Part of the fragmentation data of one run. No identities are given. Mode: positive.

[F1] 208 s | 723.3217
m/z 138.092,9;172.040,8;192.105,10;204.058,8;207.067,9;208.105,8;265.101,8;294.097,10;307.101,8;534.225,35;535.211,8;566.250,100;567.257,33;720.313,13

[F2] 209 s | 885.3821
m/z 133.078,6;137.067,7;146.059,20;157.098,17;188.072,6;261.121,10;276.092,7;285.121,6;286.158,15;294.120,8;312.127,7;330.145,10;385.172,17;885.383,100

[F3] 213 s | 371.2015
m/z 141.075,4;153.090,4;175.039,3;177.053,5;207.065,12;244.121,3;255.186,4;311.175,4;316.140,5;336.205,4;341.208,3;346.661,5;369.111,4;371.203,100

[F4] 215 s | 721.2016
m/z 85.025,7;119.086,6;147.043,5;147.069,4;175.037,19;195.114,5;207.065,100;208.066,17;254.175,6;269.170,4;300.065,6;371.198,5;413.120,7;718.400,7

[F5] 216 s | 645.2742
m/z 198.088,4;207.040,5;240.114,5;243.107,10;255.109,4;285.125,26;286.128,6;302.126,5;303.132,23;376.669,10;379.230,5;483.213,6;629.264,6;645.274,100

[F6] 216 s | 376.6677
m/z 243.120,3;308.134,4;331.116,4;332.150,4;336.158,3;340.665,9;341.159,4;354.652,30;355.154,11;356.671,4;363.668,3;365.150,3;367.662,6;376.667,100

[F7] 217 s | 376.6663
m/z 160.068,2;215.136,3;252.097,2;305.132,6;326.142,4;331.119,2;331.659,3;340.163,3;340.658,10;347.146,3;354.652,18;355.155,10;367.661,4;376.666,100

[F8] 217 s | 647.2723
m/z 175.092,11;208.855,15;223.090,13;242.103,12;243.107,12;263.021,12;285.119,38;303.131,42;327.148,12;337.135,11;345.099,15;387.165,11;645.277,100;647.273,28

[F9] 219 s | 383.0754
m/z 99.086,21;105.031,83;106.041,14;117.089,50;167.089,14;175.136,27;227.107,17;233.175,24;235.105,13;251.184,16;349.243,14;367.137,15;367.269,100;368.263,29

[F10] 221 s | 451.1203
m/z 75.031,4;141.127,3;151.072,5;159.002,4;177.055,5;221.149,4;231.048,3;255.038,4;261.099,3;274.100,3;298.202,3;299.070,17;405.206,5;451.121,100

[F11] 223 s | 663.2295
m/z 93.069,17;121.101,42;149.095,100;150.096,23;168.103,6;177.052,9;217.042,7;219.064,5;311.146,10;346.068,5;353.085,18;361.090,8;372.106,4;661.327,4

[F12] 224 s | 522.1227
m/z 123.079,6;159.000,5;177.051,11;217.159,9;230.037,7;231.049,15;253.181,14;255.197,6;259.059,7;274.070,100;275.071,10;441.118,6;449.307,6;522.124,61

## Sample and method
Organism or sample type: Citrus sinensis
MS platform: maXis 4G
Sample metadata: extract: ethanol (100%); material: leaf
Study: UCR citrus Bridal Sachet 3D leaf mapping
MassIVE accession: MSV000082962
